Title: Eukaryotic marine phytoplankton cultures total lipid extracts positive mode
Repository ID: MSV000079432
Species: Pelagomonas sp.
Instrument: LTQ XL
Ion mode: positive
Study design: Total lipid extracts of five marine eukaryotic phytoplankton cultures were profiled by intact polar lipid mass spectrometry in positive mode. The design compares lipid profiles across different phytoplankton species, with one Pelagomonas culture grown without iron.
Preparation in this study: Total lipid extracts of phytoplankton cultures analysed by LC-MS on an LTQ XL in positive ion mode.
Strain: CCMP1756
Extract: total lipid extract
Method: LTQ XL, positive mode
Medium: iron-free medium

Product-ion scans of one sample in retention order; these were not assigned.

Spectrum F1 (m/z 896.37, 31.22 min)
mzs: [697.5320, 695.5379, 696.6218, 879.7877, 877.6978, 385.3384, 599.5303, 779.2061, 387.3960, 293.3051, 616.2846, 878.5897, 876.8836, 715.5829, 714.5900, 793.4848, 713.5479, 850.7701, 617.4427, 635.3978, 565.8528, 367.3579, 794.3527, 780.3231, 851.6240, 597.6849, 777.5666, 412.3383]
intensities: [100, 70, 46, 8, 5, 5, 4, 3, 3, 3, 3, 3, 2, 2, 2, 2, 2, 2, 2, 2, 1, 1, 1, 1, 1, 1, 1, 1]

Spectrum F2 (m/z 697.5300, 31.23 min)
mzs: [387.2207, 385.2850, 623.5674, 614.5115, 492.7797, 212.9448, 640.6157, 235.2447, 293.2775, 229.2582, 223.1468, 331.3481, 225.1962, 604.6439, 538.4973, 253.2142, 524.3762, 612.4678, 199.1276, 207.0993, 629.7593, 211.0250, 653.6635, 386.1910, 367.3274, 585.7746, 261.3289, 415.4153]
intensities: [100, 87, 82, 75, 66, 58, 56, 52, 48, 47, 44, 42, 42, 41, 39, 39, 38, 37, 37, 36, 36, 33, 32, 32, 31, 31, 30, 30]

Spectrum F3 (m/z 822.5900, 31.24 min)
mzs: [528.3702, 512.3842, 546.4417, 494.3266, 513.4478, 529.5029, 547.4092, 495.3622, 566.3489, 277.2151, 712.4968, 553.3214, 658.5080, 425.3372, 236.2830, 416.3947, 646.6727, 713.6711, 647.5182, 260.2139, 744.6070, 594.3964, 554.2378, 608.3713, 752.8494, 645.5510, 675.4514, 634.4777]
intensities: [100, 97, 92, 66, 32, 27, 24, 14, 6, 6, 5, 5, 4, 4, 3, 3, 2, 2, 2, 2, 2, 2, 2, 2, 2, 2, 2, 2]

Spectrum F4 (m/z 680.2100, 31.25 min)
mzs: [663.4127, 661.4785, 662.6813, 548.5119, 623.3283, 619.6583, 549.4782, 485.2369, 624.6657, 649.5110, 651.3030, 618.8367, 435.4170, 636.4097, 665.5412, 436.4385, 633.2241, 644.3046, 622.3097, 660.0855, 647.3511, 643.1251, 616.3958, 544.2459, 603.2557, 322.3342, 670.8399, 413.4440]
intensities: [100, 50, 34, 9, 5, 5, 4, 4, 4, 3, 3, 3, 3, 2, 2, 2, 2, 2, 2, 2, 2, 2, 2, 2, 2, 2, 2, 2]

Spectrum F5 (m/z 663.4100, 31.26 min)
mzs: [607.4069, 551.2016, 606.2159, 550.4337, 549.4242, 644.1993, 575.1548, 322.3314, 495.2983, 420.1786, 436.3379, 435.4981, 616.1973, 548.5667, 648.0746, 597.9293, 626.1434, 504.3142, 544.2066, 645.4699, 596.2427, 506.1469, 546.4421, 209.0434, 536.3242, 325.1576, 588.5845, 453.0701]
intensities: [100, 46, 33, 14, 8, 8, 8, 5, 5, 4, 4, 3, 3, 3, 3, 3, 3, 2, 2, 2, 2, 2, 2, 2, 2, 2, 2, 2]

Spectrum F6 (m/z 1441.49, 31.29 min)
mzs: [1359.5015, 1410.4156, 1380.6829, 1406.0204, 1363.9026, 1401.7601, 1304.8916, 1402.8497, 1423.9429, 1409.2220, 1422.4215, 1417.7904, 1339.1230, 1413.2830, 1418.9286, 1400.9194, 1406.8282, 1316.1671, 1226.8618, 1160.8057, 1097.3069, 1206.8031, 1404.4497, 617.5959, 1408.0690, 916.3646, 1366.7828, 1421.1528]
intensities: [100, 93, 80, 69, 64, 64, 63, 61, 60, 58, 55, 54, 51, 48, 44, 38, 38, 27, 27, 27, 17, 17, 16, 16, 16, 16, 15, 15]

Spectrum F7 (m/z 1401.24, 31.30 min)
mzs: [1376.4077, 1367.5835, 1342.1089, 1378.6489, 1363.0930, 1329.4880, 1375.2039, 1259.9934, 1343.9763, 1381.8181, 1384.0796, 1380.7019, 1372.1707, 1356.0487, 1357.1182, 1354.7954, 411.5045, 1200.5731, 1341.1520, 1364.0907, 1298.1494, 737.5328, 1377.6987, 453.5409, 1038.1913, 1092.6885, 1382.8271, 1306.9307]
intensities: [100, 93, 63, 60, 53, 48, 44, 41, 27, 14, 13, 13, 12, 11, 10, 10, 10, 9, 9, 9, 8, 8, 8, 8, 8, 7, 7, 7]

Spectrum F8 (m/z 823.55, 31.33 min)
mzs: [513.4153, 547.4124, 512.4149, 529.3981, 546.4249, 528.3978, 494.3376, 495.3918, 514.4055, 548.3984, 530.4192, 277.1360, 496.4131, 567.4447, 659.5004, 554.3766, 713.5861, 236.1522, 553.3320, 712.4007, 687.4561, 416.4284, 745.5839, 566.4123, 754.4633, 278.2855, 714.5342, 673.6392]
intensities: [100, 97, 96, 85, 82, 69, 58, 52, 16, 16, 15, 14, 9, 8, 6, 6, 5, 5, 4, 4, 4, 4, 4, 4, 4, 3, 3, 3]

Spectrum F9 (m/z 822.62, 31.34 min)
mzs: [512.4087, 546.4581, 528.3878, 494.3364, 547.4555, 513.4823, 529.3870, 495.3262, 277.2220, 566.3642, 553.3698, 658.4194, 712.4776, 646.5964, 713.6342, 567.3718, 673.7170, 715.7963, 278.1454, 236.2682, 496.4290, 687.4199, 635.7166, 766.4706, 744.7169, 442.3375, 752.5847, 714.5618]
intensities: [100, 93, 77, 64, 25, 24, 18, 13, 9, 7, 5, 4, 4, 4, 3, 3, 3, 3, 3, 3, 2, 2, 2, 2, 2, 2, 2, 2]

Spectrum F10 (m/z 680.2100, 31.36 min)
mzs: [661.4530, 663.4434, 662.4154, 548.5066, 619.2206, 623.3395, 549.5510, 435.3152, 624.2745, 566.6860, 567.5197, 606.6703, 643.0816, 322.3646, 670.6143, 643.7541, 485.2194, 568.4263, 591.5154, 436.2835, 620.1360, 649.3135, 605.5414, 669.4153, 637.2646, 644.6268, 565.4153, 633.1731]
intensities: [100, 74, 51, 18, 11, 11, 9, 7, 7, 6, 6, 5, 5, 5, 4, 4, 4, 4, 3, 3, 3, 3, 3, 3, 3, 3, 3, 3]

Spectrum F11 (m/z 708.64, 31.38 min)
mzs: [663.3463, 664.4059, 607.3943, 690.3256, 691.1776, 689.3486, 608.3387]
intensities: [100, 15, 12, 4, 3, 2, 2]

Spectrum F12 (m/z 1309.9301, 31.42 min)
mzs: [1285.6708, 1284.6455, 1275.8647, 1281.6714, 1288.4116, 1290.0515, 1246.5269, 1267.0283, 1273.4231, 1293.0298, 1238.6622, 1274.5709, 1290.8754, 1278.2942, 971.0780, 1292.0115, 1301.7057, 1294.2787, 925.3516, 1277.4752, 1270.0037, 1191.9250, 1151.5347, 1250.0760, 1124.6359, 1133.3975, 580.9746, 1272.2571]
intensities: [100, 69, 40, 40, 31, 28, 25, 24, 23, 23, 23, 23, 23, 20, 14, 14, 14, 12, 12, 11, 10, 10, 10, 9, 9, 8, 8, 7]

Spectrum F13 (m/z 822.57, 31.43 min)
mzs: [512.3915, 546.4332, 528.4116, 494.3370, 529.5097, 513.4468, 547.5049, 495.4077, 566.3840, 713.5949, 277.2158, 712.5098, 567.3831, 425.3575, 553.3437, 442.4443, 332.2687, 658.4302, 580.5945, 646.3541, 416.2428, 672.2918, 231.1889, 453.3341, 581.4195, 752.4196, 744.6954, 714.5760]
intensities: [100, 82, 78, 52, 24, 24, 18, 9, 7, 7, 7, 5, 4, 4, 4, 4, 3, 3, 3, 3, 3, 2, 2, 2, 2, 2, 2, 2]

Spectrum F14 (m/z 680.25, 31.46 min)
mzs: [661.4363, 663.3809, 662.5052, 548.5320, 623.2714, 624.4682, 643.0643, 619.0898, 549.6143, 567.3215, 620.1388, 568.5316, 322.1889, 435.3562, 642.0601, 644.1140, 634.7200, 640.7513, 670.5399, 566.5005, 647.2222, 485.1780, 603.5668, 635.3557, 649.2806, 482.0259, 595.4311, 486.2173]
intensities: [100, 97, 63, 21, 18, 16, 15, 11, 9, 8, 8, 8, 7, 7, 7, 7, 6, 6, 6, 5, 5, 5, 5, 5, 4, 4, 4, 4]

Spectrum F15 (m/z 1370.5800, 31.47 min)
mzs: [1327.9131, 1336.3940, 1340.9149, 1337.3367, 1335.0409, 1315.5668, 1322.5645, 1334.2290, 1349.7225, 1342.3516, 1310.7100, 1304.0471, 1345.8806, 1338.2596, 1288.3833, 1308.2589, 1313.4254, 1333.5275, 1344.5742, 1278.2045, 1326.3298, 1351.6367, 1352.5500, 918.6562, 1339.5873, 1238.6482, 1330.7405, 1224.9736]
intensities: [100, 93, 69, 66, 65, 57, 54, 48, 48, 44, 42, 40, 35, 32, 28, 25, 25, 24, 22, 20, 18, 18, 16, 15, 14, 14, 13, 13]

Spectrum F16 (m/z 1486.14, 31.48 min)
mzs: [1447.0496, 1443.9625, 1455.2560, 1440.5302, 1438.1681, 1458.1115, 1445.3174, 1397.0588, 1404.1146, 1380.0779, 1396.2012, 1409.6632, 1399.2986, 747.9609, 1450.0258, 1383.5825, 1468.0697, 1099.5930, 1338.8330, 1471.0491, 1055.1010, 1351.5479, 582.0961, 713.5697, 972.5615, 960.5793, 1456.0267, 1196.5973]
intensities: [100, 66, 62, 61, 54, 49, 44, 42, 40, 31, 31, 31, 26, 21, 20, 19, 17, 17, 16, 15, 14, 13, 13, 12, 12, 12, 12, 12]

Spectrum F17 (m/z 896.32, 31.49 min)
mzs: [697.5203, 695.5497, 696.6376, 877.6537, 878.6403, 879.7369, 778.4044, 616.2742, 385.2945, 714.6195, 599.6502, 779.3848, 876.5812, 713.5392, 617.2172, 387.2610, 795.5482, 863.6719, 598.8937, 882.0890, 615.3709, 777.2472, 593.6088, 793.4703, 715.6634, 597.6198, 859.8212, 833.4423]
intensities: [100, 84, 60, 10, 8, 8, 7, 7, 6, 5, 5, 4, 4, 4, 4, 3, 3, 3, 2, 2, 2, 2, 2, 2, 2, 2, 2, 2]

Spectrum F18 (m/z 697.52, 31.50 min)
mzs: [387.3442, 385.3361, 293.3563, 386.2058, 199.0229, 265.2655, 612.6017, 604.7225, 615.6293, 201.1881, 237.2525, 333.1305, 623.4706, 588.1490, 253.0417, 545.4092, 209.1356, 229.0095, 605.3964, 291.2369, 203.2416, 589.6221, 225.1707, 239.2068, 367.1757, 572.7933, 267.1224, 529.5544]
intensities: [100, 93, 33, 31, 27, 26, 26, 26, 25, 23, 23, 22, 22, 21, 20, 19, 18, 18, 18, 17, 17, 17, 17, 16, 16, 16, 15, 15]

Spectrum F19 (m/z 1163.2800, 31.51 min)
mzs: [1127.7878, 1143.6506, 1138.9819, 1144.8599, 1089.3162, 1145.6538, 1117.5364, 1147.3772, 1110.8274, 1125.7908, 1126.7638, 1101.3795, 949.9604, 1130.8792, 968.1439, 981.6688, 1141.8280, 1083.2944, 1102.8149, 1097.4341, 933.0896, 887.4274, 765.6174, 861.8606, 1109.3889, 913.8953, 1091.4792, 890.0433]
intensities: [100, 80, 75, 68, 44, 42, 38, 34, 31, 24, 21, 20, 20, 19, 17, 15, 15, 15, 15, 15, 14, 14, 14, 14, 13, 13, 12, 11]

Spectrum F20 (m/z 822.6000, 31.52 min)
mzs: [512.3811, 528.4233, 546.4280, 494.3867, 513.3920, 547.4857, 529.5210, 495.5141, 713.5424, 712.5112, 566.3951, 658.4631, 553.4357, 672.5804, 581.4807, 567.5482, 425.4058, 278.0710, 752.5896, 290.2152, 277.2253, 236.1331, 231.2377, 766.5481, 438.4712, 444.2941, 260.2445, 510.5320]
intensities: [100, 83, 82, 58, 25, 21, 18, 12, 9, 8, 7, 6, 5, 4, 3, 3, 2, 2, 2, 2, 2, 2, 2, 2, 2, 2, 1, 1]

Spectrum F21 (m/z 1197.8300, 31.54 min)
mzs: [785.9459, 730.0344, 729.0817, 784.9216, 732.5074, 841.9849, 731.2922, 676.4450, 675.5287, 841.1719, 620.3914, 787.1558, 564.2731, 563.2839, 897.5215, 898.1439, 899.0488, 788.3771, 619.2749, 842.9016, 1179.9266, 1144.4155, 733.5472, 840.4562, 844.5718, 621.5006, 896.5895, 1171.1627]
intensities: [100, 82, 73, 61, 52, 50, 39, 35, 29, 28, 24, 23, 20, 19, 18, 16, 14, 14, 13, 13, 12, 12, 12, 12, 10, 10, 9, 8]

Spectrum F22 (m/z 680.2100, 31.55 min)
mzs: [661.5056, 663.4175, 662.5024, 660.8913, 623.3885, 548.4837, 624.6963, 635.4626, 605.4953, 671.5197, 622.4203, 634.6953, 636.3657, 485.1430, 643.1091, 607.3824, 645.0261, 618.9864, 511.2775, 535.3281, 647.4086, 597.1915, 567.3132, 619.8377, 667.5563, 322.3893, 637.4462, 291.3004]
intensities: [100, 94, 54, 29, 19, 18, 13, 12, 7, 7, 7, 6, 6, 6, 6, 6, 5, 5, 5, 5, 5, 5, 4, 4, 4, 4, 4, 4]

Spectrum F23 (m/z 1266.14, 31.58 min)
mzs: [1222.1985, 1235.6992, 1221.1685, 1233.5498, 1239.8947, 1247.9968, 1211.8524, 1236.4006, 1232.3611, 1227.8596, 1238.9153, 1225.8109, 1246.5996, 1229.4033, 1241.9805, 1237.9448, 1230.6362, 1011.2842, 1244.1436, 1166.5760, 971.3615, 1197.0807, 1135.3502, 1179.6108, 1094.8185, 1191.5975, 1201.9875, 1112.8893]
intensities: [100, 88, 76, 71, 60, 57, 57, 48, 44, 39, 38, 37, 31, 30, 29, 21, 21, 20, 19, 17, 16, 14, 13, 13, 12, 12, 12, 12]

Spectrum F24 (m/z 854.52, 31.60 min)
mzs: [822.6362, 823.6049, 837.3480, 528.5120, 546.4846, 544.4184, 512.4498, 526.4382, 838.4858, 529.4978, 579.5539, 291.2808, 580.5914, 494.4061, 652.6910, 551.4749]
intensities: [100, 48, 18, 5, 3, 3, 3, 3, 3, 3, 2, 2, 2, 2, 1, 1]

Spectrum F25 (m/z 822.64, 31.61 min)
mzs: [512.3110, 546.4139, 528.4500, 494.4136, 513.4066, 529.4852, 547.4771, 495.4880, 566.3419, 277.1742, 713.3790, 580.4702, 553.5056, 712.4239, 646.5892, 658.5641, 672.3647, 714.5144, 236.1603, 684.3586, 674.4850, 726.6636, 753.7442, 620.5039, 622.3121, 794.7522, 738.7186, 659.4265]
intensities: [100, 69, 67, 40, 19, 16, 12, 12, 9, 7, 6, 5, 4, 4, 4, 4, 3, 3, 3, 3, 2, 2, 2, 2, 2, 2, 2, 2]

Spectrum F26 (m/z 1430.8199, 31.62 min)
mzs: [1351.7054, 1399.6597, 1365.9333, 1403.2698, 1368.7563, 1322.8606, 1398.0988, 1393.7628, 1387.3502, 1278.5789, 1367.0383, 1360.0745, 1249.8152, 1336.8379, 1385.3990, 1382.3131, 1410.8160, 724.0858, 1408.9863, 1394.7440, 1316.7332, 1402.3790, 1411.6237, 732.0667, 1413.4884, 616.8660, 1282.2072, 1084.6982]
intensities: [100, 68, 60, 52, 48, 41, 39, 39, 37, 34, 32, 31, 27, 27, 26, 25, 23, 23, 22, 20, 18, 17, 15, 14, 14, 14, 13, 13]

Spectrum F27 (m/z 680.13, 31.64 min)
mzs: [661.5356, 662.4331, 663.3661, 660.8488, 619.0222, 623.4227, 642.9991, 624.4302, 620.4562, 548.6225, 644.0774, 601.3574, 634.2210, 670.0300, 484.9332, 648.3867, 606.5235, 567.3216, 466.3376, 605.5623, 635.3378, 645.2693, 433.2785, 647.4659, 603.4003, 594.6164, 608.4462, 566.7074]
intensities: [100, 63, 60, 25, 25, 20, 13, 11, 9, 9, 8, 8, 6, 6, 6, 6, 5, 5, 5, 5, 5, 5, 5, 5, 4, 4, 4, 4]

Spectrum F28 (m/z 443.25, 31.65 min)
mzs: [399.2285, 400.2859, 356.9771, 425.1644, 413.3181, 424.1123, 415.2831, 357.9789, 426.2026, 414.2490, 340.8232, 339.8149, 407.0669, 367.9584, 427.2707, 406.0656, 384.1911, 412.2598, 369.1788, 316.2118, 382.1393, 374.4416, 387.1987, 416.2713, 210.1882, 386.0716, 345.8549, 355.4021]
intensities: [100, 30, 16, 14, 13, 9, 6, 6, 5, 4, 4, 4, 4, 4, 3, 3, 3, 3, 3, 2, 2, 2, 2, 2, 2, 2, 2, 1]

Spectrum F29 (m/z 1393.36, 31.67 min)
mzs: [1358.2654, 1368.0396, 1366.2803, 1345.0991, 1375.0315, 1357.2676, 1339.6277, 1372.8268, 1361.7942, 1367.4143, 1236.5833, 1256.6340, 1313.3075, 1356.5319, 1360.0413, 1346.3706, 1292.3613, 1349.7795, 1327.5684, 1376.3462, 1204.2388, 1247.7045, 1196.3927, 1355.4276, 1326.1003, 1368.9990, 1373.7408, 1294.2891]
intensities: [100, 77, 59, 51, 42, 36, 34, 33, 32, 31, 28, 28, 26, 24, 23, 18, 18, 16, 15, 15, 15, 13, 12, 12, 12, 12, 11, 10]

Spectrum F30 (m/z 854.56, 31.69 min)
mzs: [822.5891, 823.6821, 837.3364, 838.4059, 528.5025, 291.2968, 526.4525, 546.5027, 579.5346, 529.3879, 544.4351, 512.4649, 793.3527, 335.2283, 551.4138, 309.2349, 353.2411, 513.3734, 441.1852]
intensities: [100, 50, 35, 6, 6, 4, 4, 3, 3, 2, 2, 2, 2, 2, 2, 1, 1, 1, 1]

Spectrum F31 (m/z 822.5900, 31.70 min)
mzs: [512.3502, 546.5049, 528.3934, 494.3115, 513.3682, 547.5158, 713.6511, 529.4911, 495.3366, 566.4561, 553.1407, 277.2452, 672.4931, 236.0933, 699.1159, 712.4703, 608.7176, 658.4965, 659.4650, 567.3626, 714.4730, 470.1845, 684.6468, 425.2022, 600.4030, 480.4886, 580.7783, 360.3358]
intensities: [100, 85, 80, 49, 38, 25, 19, 18, 15, 12, 9, 8, 7, 6, 6, 5, 5, 4, 4, 3, 3, 3, 3, 3, 3, 2, 2, 2]

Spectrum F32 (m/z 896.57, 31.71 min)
mzs: [697.4709, 696.5045, 695.5225, 879.6607, 778.3981, 877.5959, 599.5079, 779.3445, 878.7575, 713.5785, 714.5222, 385.2170, 387.4400, 715.7634, 795.5067, 729.4955, 698.5847, 777.3426, 597.5569, 834.7327, 369.3661, 851.5722, 730.5510, 295.2240, 601.5653, 617.1135, 712.5479]
intensities: [100, 28, 18, 8, 6, 4, 4, 4, 3, 3, 3, 3, 3, 2, 2, 2, 2, 2, 1, 1, 1, 1, 1, 1, 1, 1, 1]

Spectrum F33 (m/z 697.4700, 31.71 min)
mzs: [387.3308, 385.3559, 211.0792, 225.2138, 623.7148, 209.0820, 371.3555, 233.2060, 203.1641, 397.1727, 260.1308, 323.2410, 269.1694, 614.5831, 227.2101, 307.3192, 239.2018, 640.1050, 256.8788, 679.6752, 275.1892, 405.1550, 613.3955, 279.2974, 545.3300, 207.0515, 368.3231, 540.4376]
intensities: [100, 74, 41, 33, 31, 26, 24, 23, 23, 21, 21, 20, 20, 19, 19, 18, 18, 17, 17, 15, 15, 14, 14, 14, 14, 13, 13, 13]

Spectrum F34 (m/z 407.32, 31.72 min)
mzs: [272.1536, 264.0937, 273.1518, 375.2450, 343.2563, 195.0069, 389.1891, 265.1421, 335.3070, 240.1353, 214.0427, 315.1315, 390.0693, 376.2742, 347.3023]
intensities: [100, 18, 11, 6, 4, 3, 2, 2, 2, 1, 1, 1, 1, 1, 1]

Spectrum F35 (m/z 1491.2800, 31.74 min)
mzs: [1465.9684, 1461.1248, 1464.4100, 1459.0096, 1444.3217, 1462.5004, 1454.9923, 1291.3585, 1390.3633, 1459.7725, 1471.7728, 1349.8149, 1429.0901, 1165.9705, 1403.6265, 1283.4990, 1412.9601, 1470.6244, 963.4276, 1381.0387, 1472.7440, 1386.8828, 1399.5057, 1427.5170, 1410.7296, 1435.2448, 1467.6113, 1382.8647]
intensities: [100, 49, 48, 47, 31, 27, 21, 21, 21, 20, 17, 15, 14, 13, 13, 12, 12, 12, 11, 11, 11, 10, 10, 9, 9, 9, 9, 8]

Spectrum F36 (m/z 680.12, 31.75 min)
mzs: [661.3757, 662.4039, 663.4395, 623.1322, 619.2116, 624.8391, 643.0986, 567.3021, 620.3098, 622.0036, 548.5443, 635.2132, 670.4477, 651.4644, 485.0996, 605.3099, 660.2137, 621.2291, 507.4477, 637.5347, 562.2247, 549.3997, 582.6788, 665.8925, 566.3533, 568.3176, 461.6954, 573.3023]
intensities: [100, 53, 49, 19, 16, 11, 10, 10, 8, 8, 8, 7, 7, 7, 7, 6, 6, 6, 6, 6, 5, 5, 5, 5, 5, 4, 4, 4]

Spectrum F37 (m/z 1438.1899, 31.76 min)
mzs: [1407.1840, 1405.4623, 1410.3713, 1406.2125, 1411.3590, 1408.7994, 1396.8263, 1412.0763, 1395.5992, 1303.6541, 1419.6678, 1379.9906, 1391.0153, 1408.1451, 1397.5845, 1215.8044, 1401.1940, 1399.8671, 1381.2954, 1342.9746, 1422.3605, 1383.7297, 1415.2000, 1238.9794, 1418.1088, 1403.1294, 1420.6462, 1348.9666]
intensities: [100, 68, 52, 45, 42, 37, 35, 32, 31, 24, 23, 23, 19, 18, 18, 15, 13, 13, 12, 11, 11, 10, 10, 9, 9, 9, 9, 9]

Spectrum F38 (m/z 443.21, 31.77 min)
mzs: [399.2081, 400.2050, 413.3317, 356.8408, 424.0360, 425.1544, 414.2524, 339.8461, 357.8007, 415.2768, 426.0916, 427.2788, 407.0229, 385.4150, 367.7477, 433.4561, 383.2727, 370.0658, 382.4352, 416.2098, 340.9386, 386.4207, 297.9543, 307.2578, 371.1803, 411.1587]
intensities: [100, 30, 12, 12, 10, 10, 7, 5, 4, 4, 3, 3, 3, 2, 2, 2, 2, 1, 1, 1, 1, 1, 1, 1, 1, 1]

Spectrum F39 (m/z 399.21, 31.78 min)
mzs: [355.1355, 356.1460, 371.2009, 369.1676, 263.1803, 358.0270, 327.1863, 264.3330, 372.2674, 380.8327, 354.2024, 257.0797, 299.2056, 382.2876, 384.1483, 259.9249, 254.2220, 383.3857, 282.9443]
intensities: [100, 18, 16, 11, 7, 6, 6, 6, 6, 5, 3, 3, 3, 3, 2, 2, 2, 2, 2]

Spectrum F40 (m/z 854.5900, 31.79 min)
mzs: [822.6214, 837.3582, 823.6358, 838.3818, 528.3013, 291.3121, 544.4395, 335.1584, 529.4349, 353.1736, 526.4046, 579.6087, 309.1132, 580.6235, 397.2231, 793.3255, 441.2131, 711.3216, 546.3888, 265.0899, 513.4240, 573.2946, 551.6220, 469.2627, 749.4859, 247.3115, 578.8826, 819.5834]
intensities: [100, 56, 48, 13, 6, 6, 4, 3, 3, 3, 3, 3, 3, 2, 2, 2, 2, 2, 2, 2, 2, 2, 2, 1, 1, 1, 1, 1]

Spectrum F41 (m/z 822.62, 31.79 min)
mzs: [512.3911, 528.4254, 546.3737, 494.3593, 513.3060, 529.4684, 547.5348, 495.3141, 713.4536, 553.4747, 566.4367, 658.8452, 416.1820, 712.5276, 580.6854, 510.7242, 469.4709, 672.3795, 714.6045, 752.4667, 236.2518, 687.0256, 277.3185, 492.2621, 644.5048, 698.4088, 807.4271, 552.3604]
intensities: [100, 87, 79, 44, 36, 19, 18, 15, 10, 10, 9, 7, 7, 7, 6, 5, 5, 4, 4, 4, 4, 3, 3, 3, 3, 3, 3, 3]

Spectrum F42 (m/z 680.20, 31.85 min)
mzs: [663.3880, 661.3914, 662.4009, 623.1824, 618.6198, 621.4102, 548.4868, 567.3618, 643.2460, 607.3948, 648.2010, 637.3715, 660.7115, 670.2791, 620.1835, 485.2688, 586.9676, 647.0067, 605.5291, 635.2488, 524.9362, 564.9548, 669.1470, 489.2583, 606.3870, 644.3411, 626.0449, 633.5160]
intensities: [100, 36, 23, 8, 7, 4, 3, 3, 3, 3, 3, 3, 3, 3, 3, 2, 2, 2, 2, 2, 2, 2, 2, 2, 2, 2, 2, 2]

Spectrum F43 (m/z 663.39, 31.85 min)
mzs: [607.4418, 606.2725, 551.4061, 644.0923, 653.2941, 495.0887, 603.4199, 645.2850, 655.7333, 635.4946, 588.0968, 549.4987, 341.6884, 562.6532, 513.4826, 548.5087, 279.9581, 626.6777, 618.4824, 353.1697, 322.1457, 584.2990, 503.2227, 574.2534, 519.3248, 438.2153, 496.0183, 423.9495]
intensities: [100, 38, 19, 7, 7, 5, 5, 5, 4, 4, 4, 3, 3, 3, 3, 2, 2, 2, 2, 2, 2, 2, 2, 2, 2, 2, 1, 1]

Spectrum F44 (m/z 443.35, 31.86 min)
mzs: [399.2046, 400.2053, 413.2593, 356.7978, 415.3091, 425.1762, 339.8279, 424.1599, 412.1830, 368.0493, 357.8724, 427.2961, 414.2156, 401.0769, 426.2740, 407.1635, 406.0668, 382.3571, 384.3057, 411.1355, 383.2055, 374.8096, 397.1329, 316.1805, 387.4360, 373.3477, 386.1444, 385.2455]
intensities: [100, 29, 13, 12, 6, 6, 5, 4, 4, 4, 4, 3, 3, 3, 2, 2, 2, 2, 2, 2, 1, 1, 1, 1, 1, 1, 1, 1]

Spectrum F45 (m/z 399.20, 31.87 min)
mzs: [355.1610, 356.0190, 369.1320, 371.1946, 383.1028, 380.4317, 341.2971, 354.2218, 353.4322, 268.2629, 357.8570, 384.0743, 301.8044, 370.2375, 356.8762, 340.2773, 265.8758, 324.9755]
intensities: [100, 45, 42, 18, 11, 9, 8, 7, 7, 5, 5, 5, 4, 4, 4, 3, 3, 2]

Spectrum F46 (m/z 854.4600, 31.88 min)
mzs: [822.5879, 837.3629, 823.6625, 838.3555, 291.3449, 579.5878, 793.3011, 652.4921, 528.4280, 335.1137, 546.5549, 529.3950, 551.6177, 526.4220, 309.0113, 265.0708, 353.1834, 834.7863, 835.8417, 580.5975, 441.1359, 749.2770, 651.7757, 578.9193, 485.2023, 711.3412, 544.3547, 617.3981]
intensities: [100, 83, 51, 10, 8, 5, 5, 5, 4, 4, 3, 3, 3, 3, 3, 3, 2, 2, 2, 2, 2, 2, 2, 2, 2, 2, 2, 2]

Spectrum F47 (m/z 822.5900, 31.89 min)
mzs: [512.3246, 528.4536, 546.3956, 494.3704, 547.5348, 513.4457, 529.4794, 425.4407, 495.3345, 658.5914, 713.5482, 752.4529, 698.4959, 277.2226, 729.9323, 580.4656, 754.7474, 672.5883, 566.3304, 714.6326, 712.5904, 675.5632, 606.7526, 794.6400, 593.3517, 554.4676, 778.4786, 553.3140]
intensities: [100, 64, 57, 50, 27, 15, 11, 11, 9, 9, 9, 7, 7, 5, 5, 5, 4, 3, 3, 3, 3, 2, 2, 2, 2, 2, 2, 2]

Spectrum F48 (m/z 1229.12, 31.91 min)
mzs: [1203.5403, 1210.1089, 1198.7244, 1165.0092, 1197.8368, 1188.8610, 1200.8115, 1193.8408, 1211.0942, 1192.6818, 1110.6417, 1211.7437, 995.4384, 1191.7964, 1025.2856, 1006.1895, 1050.0725, 1044.0063, 1168.3070, 1154.4795, 1066.5918, 1190.4021, 874.2893, 1183.4426, 986.6993, 1111.9429, 898.1481, 1170.6184]
intensities: [100, 44, 31, 28, 22, 22, 22, 18, 17, 15, 14, 14, 13, 13, 12, 11, 11, 10, 10, 10, 9, 9, 9, 9, 9, 9, 8, 8]

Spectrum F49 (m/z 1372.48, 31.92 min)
mzs: [1336.5929, 1338.2454, 1241.3165, 1347.5818, 1344.3176, 1345.4165, 1352.4270, 1342.7548, 1321.4597, 1348.7375, 1332.9543, 1312.5575, 1226.4836, 1353.2437, 1353.9011, 1293.2739, 1303.3530, 1280.4176, 1187.8066, 1339.5762, 799.3354, 1337.2358, 1159.7686, 1130.7531, 1116.7004, 1335.6179, 1322.9851, 1362.8643]
intensities: [100, 87, 67, 63, 57, 52, 47, 46, 46, 35, 27, 22, 19, 19, 18, 18, 18, 15, 15, 15, 14, 14, 13, 13, 12, 12, 12, 12]

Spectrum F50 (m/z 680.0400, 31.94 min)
mzs: [661.4182, 662.4375, 663.4103, 660.6407, 623.4962, 622.8658, 618.9017, 624.4434, 606.8496, 635.4526, 667.5679, 671.4376, 592.3776, 643.9733, 625.2044, 632.9511, 550.4230, 496.0071, 620.1215, 636.4633, 485.1827, 657.3753, 578.8816, 464.2914, 568.4810, 634.3137, 673.5337, 548.5021]
intensities: [100, 42, 23, 17, 13, 12, 11, 10, 9, 7, 7, 7, 7, 6, 5, 5, 5, 5, 5, 4, 4, 4, 4, 4, 4, 4, 4, 4]

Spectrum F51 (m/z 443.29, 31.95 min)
mzs: [399.1832, 400.2110, 413.2009, 356.9341, 415.2708, 425.1291, 424.0876, 339.8265, 414.2533, 427.4178, 357.9839, 407.0857, 426.1568, 367.9800, 401.2683, 386.1736, 385.2314, 416.3559, 340.9218, 383.1675, 364.8010, 369.0853, 374.6687, 405.7971, 297.8753, 356.2453, 358.9514, 361.1696]
intensities: [100, 31, 19, 14, 8, 8, 7, 6, 5, 4, 4, 4, 3, 3, 2, 2, 2, 2, 2, 2, 2, 2, 2, 2, 1, 1, 1, 1]
